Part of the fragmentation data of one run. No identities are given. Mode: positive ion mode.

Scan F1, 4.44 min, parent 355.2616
116.060: 52; 149.097: 52; 159.116: 99; 161.133: 97; 213.164: 60; 257.157: 53; 300.677: 66; 353.195: 102; 353.248: 81; 355.257: 1000

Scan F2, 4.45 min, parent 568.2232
411.221: 684; 412.221: 219; 429.235: 278; 447.243: 247; 448.237: 93; 527.200: 389; 528.200: 104; 545.208: 1000; 546.214: 202; 547.201: 146

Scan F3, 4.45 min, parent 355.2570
145.099: 51; 197.941: 41; 213.165: 103; 269.109: 51; 287.112: 47; 305.127: 72; 310.205: 47; 353.222: 46; 353.252: 64; 355.254: 1000

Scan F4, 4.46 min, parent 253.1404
86.063: 115; 148.124: 101; 191.110: 119; 203.113: 156; 213.819: 170; 214.123: 119; 218.011: 119; 229.001: 225; 240.105: 133; 253.141: 1000

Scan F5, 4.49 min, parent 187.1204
96.082: 100; 98.974: 67; 105.017: 134; 114.054: 104; 163.939: 78; 164.997: 141; 165.072: 97; 179.002: 115; 187.119: 1000

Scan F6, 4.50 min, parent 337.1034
231.984: 150; 244.993: 135; 271.184: 130; 281.068: 145; 286.138: 175; 289.119: 135; 311.118: 165; 325.158: 185; 335.175: 140; 337.103: 1000

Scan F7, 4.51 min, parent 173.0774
130.985: 132; 131.007: 99; 131.976: 115; 145.038: 82; 148.056: 95; 149.924: 115; 150.016: 1000; 161.067: 132; 162.011: 148; 173.080: 432

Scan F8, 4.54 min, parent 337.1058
147.033: 127; 147.119: 143; 191.019: 116; 248.986: 124; 250.986: 135; 253.130: 178; 271.135: 116; 326.164: 112; 331.166: 120; 337.106: 1000

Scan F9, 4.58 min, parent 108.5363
85.007: 128; 87.006: 1000; 96.009: 681; 99.015: 213

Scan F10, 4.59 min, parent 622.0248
86.096: 72; 285.955: 118; 322.071: 67; 413.979: 118; 477.988: 78; 502.296: 71; 540.005: 71; 540.731: 71; 620.361: 90; 622.027: 1000

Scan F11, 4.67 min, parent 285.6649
171.083: 249; 206.113: 171; 215.119: 424; 224.126: 1000; 233.128: 525; 242.136: 340; 251.141: 614; 260.147: 814; 263.151: 236; 272.159: 477

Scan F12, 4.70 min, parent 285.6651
206.116: 229; 215.118: 719; 224.125: 1000; 233.130: 782; 242.136: 384; 251.141: 908; 260.147: 881; 263.151: 414; 272.156: 766; 283.161: 278

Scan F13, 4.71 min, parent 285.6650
206.116: 129; 215.120: 285; 224.125: 1000; 233.130: 444; 242.134: 310; 251.140: 407; 260.145: 426; 272.155: 474; 274.157: 285; 283.163: 162

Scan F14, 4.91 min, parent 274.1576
215.121: 335; 224.125: 662; 233.129: 1000; 234.139: 198; 245.144: 251; 260.150: 191; 263.151: 407; 264.134: 216; 272.154: 298; 274.157: 248

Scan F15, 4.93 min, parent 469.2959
355.261: 226; 429.230: 222; 431.278: 236; 437.276: 369; 437.778: 253; 446.281: 1000; 446.782: 591; 447.242: 720; 448.246: 212; 465.256: 199

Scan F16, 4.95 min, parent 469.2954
355.264: 177; 429.230: 192; 431.280: 226; 437.274: 468; 437.780: 216; 446.281: 1000; 446.781: 468; 447.242: 875; 448.782: 156; 465.251: 252

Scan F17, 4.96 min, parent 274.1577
154.983: 488; 224.129: 500; 225.119: 384; 231.955: 395; 235.115: 395; 236.136: 453; 244.127: 709; 260.147: 686; 265.154: 372; 272.156: 1000

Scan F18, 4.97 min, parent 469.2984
355.263: 234; 429.233: 248; 431.279: 411; 437.276: 514; 446.279: 1000; 446.782: 325; 447.242: 575; 447.288: 240; 457.775: 203; 465.251: 319

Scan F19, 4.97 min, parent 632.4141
355.262: 193; 447.249: 435; 448.243: 232; 523.247: 300; 538.248: 725; 540.255: 256; 557.262: 237; 585.549: 198; 623.420: 203; 632.412: 1000

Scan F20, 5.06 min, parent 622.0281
149.132: 93; 227.925: 97; 267.148: 102; 436.822: 90; 437.832: 105; 487.571: 97; 540.012: 172; 554.916: 105; 558.027: 117; 622.031: 1000

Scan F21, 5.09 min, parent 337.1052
149.133: 126; 180.034: 208; 234.146: 145; 290.158: 155; 316.686: 155; 317.080: 140; 328.241: 159; 334.180: 145; 335.100: 150; 337.107: 1000

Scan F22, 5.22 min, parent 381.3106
200.147: 86; 333.130: 115; 339.720: 94; 346.280: 249; 347.275: 91; 361.165: 123; 363.297: 564; 364.295: 190; 379.213: 155; 381.308: 1000

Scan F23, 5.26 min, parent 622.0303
159.121: 58; 331.947: 63; 413.986: 91; 479.214: 62; 494.001: 56; 540.023: 145; 558.011: 60; 583.288: 56; 590.478: 75; 622.028: 1000

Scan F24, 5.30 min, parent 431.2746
233.149: 29; 287.228: 20; 319.843: 20; 325.235: 26; 355.270: 31; 356.270: 20; 377.249: 27; 411.219: 47; 429.271: 36; 431.276: 1000

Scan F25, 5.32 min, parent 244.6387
169.070: 140; 170.076: 273; 196.081: 112; 201.113: 115; 215.120: 334; 224.126: 702; 233.132: 541; 235.091: 146; 242.134: 1000; 243.129: 125

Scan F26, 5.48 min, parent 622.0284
243.945: 118; 245.940: 97; 299.259: 103; 324.930: 108; 444.167: 121; 500.735: 97; 505.133: 111; 535.527: 126; 540.009: 145; 622.025: 1000

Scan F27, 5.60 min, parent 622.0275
119.085: 182; 202.080: 245; 287.948: 215; 290.931: 190; 291.935: 215; 315.167: 307; 459.980: 161; 477.990: 190; 619.359: 266; 622.028: 1000

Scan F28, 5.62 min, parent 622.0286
212.918: 68; 297.119: 66; 315.160: 61; 424.722: 85; 462.741: 68; 540.000: 179; 619.356: 105; 619.577: 63; 620.343: 66; 622.027: 1000

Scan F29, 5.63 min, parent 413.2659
154.942: 59; 265.055: 72; 274.894: 45; 287.097: 48; 329.908: 46; 357.275: 105; 387.651: 70; 403.114: 52; 411.296: 43; 413.263: 1000

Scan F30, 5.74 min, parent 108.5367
89.509: 51; 95.019: 121; 96.014: 132; 98.513: 1000; 104.530: 66

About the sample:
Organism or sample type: Mus musculus
MS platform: maXis
Preparation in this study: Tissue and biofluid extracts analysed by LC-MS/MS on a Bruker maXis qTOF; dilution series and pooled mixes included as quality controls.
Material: cecum
Project: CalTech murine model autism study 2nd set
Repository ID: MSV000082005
